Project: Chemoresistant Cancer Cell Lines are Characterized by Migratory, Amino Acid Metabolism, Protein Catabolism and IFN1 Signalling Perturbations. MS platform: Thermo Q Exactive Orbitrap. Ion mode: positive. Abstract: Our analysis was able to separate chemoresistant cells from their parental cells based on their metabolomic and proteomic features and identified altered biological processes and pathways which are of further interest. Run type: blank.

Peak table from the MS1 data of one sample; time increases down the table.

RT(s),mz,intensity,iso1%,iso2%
33,217.1069,4.2e5,-,-
34,227.1874,5.6e5,-,-
34,194.8940,3.5e5,-,-
35,145.0082,1.2e6,-,-
37,146.9610,1.2e6,-,-
37,88.0756,5.4e5,-,-
37,144.1031,4.5e5,-,-
37,105.9574,4.3e5,-,-
38,227.6770,6.9e5,-,-
38,123.0551,4.6e5,-,-
39,340.7391,5.0e5,-,-
39,232.1906,5.0e5,-,-
40,599.4015,6.9e5,-,-
40,133.9598,4.1e5,-,-
42,147.0000,1.3e6,-,-
43,145.8700,5.1e5,-,-
43,244.7903,3.9e5,-,-
46,171.1488,5.7e5,-,-
47,146.9330,6.6e5,-,-
47,698.5430,5.0e5,-,-
47,105.9574,3.3e5,-,-
49,233.9392,8.4e5,-,-
49,249.1846,5.3e5,-,-
49,287.8151,4.9e5,-,-
50,151.0967,6.1e5,-,-
50,331.7244,5.0e5,-,-
50,501.7152,4.5e5,-,-
51,146.9569,1.2e6,-,-
51,244.7906,3.6e5,-,-
51,129.9579,3.1e5,-,-
52,235.9523,5.1e5,-,-
52,250.1184,4.6e5,-,-
54,227.1875,6.3e5,-,-
54,92.0583,4.7e5,-,-
54,300.2645,4.1e5,-,-
55,277.2294,7.4e5,-,-
55,515.6738,5.6e5,-,-
55,147.0247,5.5e5,-,-
56,106.9570,6.1e5,-,-
57,463.6820,5.2e5,-,-
57,233.9603,5.1e5,-,-
57,235.8733,5.0e5,-,-
58,376.7471,4.9e5,-,-
58,184.9200,4.1e5,-,-
60,209.1649,5.4e5,-,-
60,682.5208,4.2e5,-,-
61,144.1033,4.9e5,-,-
62,146.9995,1.1e6,-,-
62,103.9505,4.2e5,-,-
63,239.1389,5.1e5,-,-
65,682.5741,7.5e5,-,-
65,106.0864,4.2e5,-,-
67,331.2541,8.0e5,-,-
67,476.3284,4.2e5,-,-
68,233.9392,8.9e5,-,-
68,420.7459,6.8e5,-,-
68,224.1280,5.6e5,-,-
69,147.0029,1.3e6,-,-
69,279.1591,5.7e5,-,-
69,212.1056,5.3e5,-,-
70,146.9357,6.2e5,-,-
70,223.0966,3.3e5,-,-
71,146.9643,7.2e5,-,-
72,145.0098,5.2e5,-,-
73,461.6846,4.6e5,-,-
73,376.7481,4.3e5,-,-
73,275.9204,4.2e5,-,-
74,150.1124,4.8e5,-,-
74,331.2019,3.6e5,-,-
75,106.9570,3.6e5,-,-
76,144.1025,6.4e5,-,-
78,144.9393,9.3e5,-,-
78,684.5722,4.7e5,-,-
78,123.0552,4.3e5,-,-
79,146.9997,1.3e6,-,-
79,146.9573,7.4e5,-,-
80,156.0768,4.8e5,-,-
81,144.1034,7.6e5,-,-
81,145.8674,7.4e5,-,-
81,287.8148,5.1e5,-,-
81,724.5682,3.7e5,-,-
82,233.9392,7.3e5,-,-
82,501.7164,3.9e5,-,-
83,224.1281,5.0e5,-,-
84,147.0029,1.2e6,-,-
85,145.0144,3.3e5,-,-
86,463.6825,5.3e5,-,-
86,142.0859,4.2e5,-,-
86,364.8530,3.3e5,-,-
87,151.0966,5.4e5,-,-
87,217.1071,4.7e5,-,-
87,682.5190,4.5e5,-,-
87,168.0687,4.4e5,-,-
87,698.5450,3.4e5,-,-
88,129.9579,4.7e5,-,-
88,249.1849,4.4e5,-,-
88,171.1490,4.7e5,-,-
89,114.0915,4.1e5,-,-
90,147.0294,4.8e5,-,-
90,145.0975,2.8e5,-,-
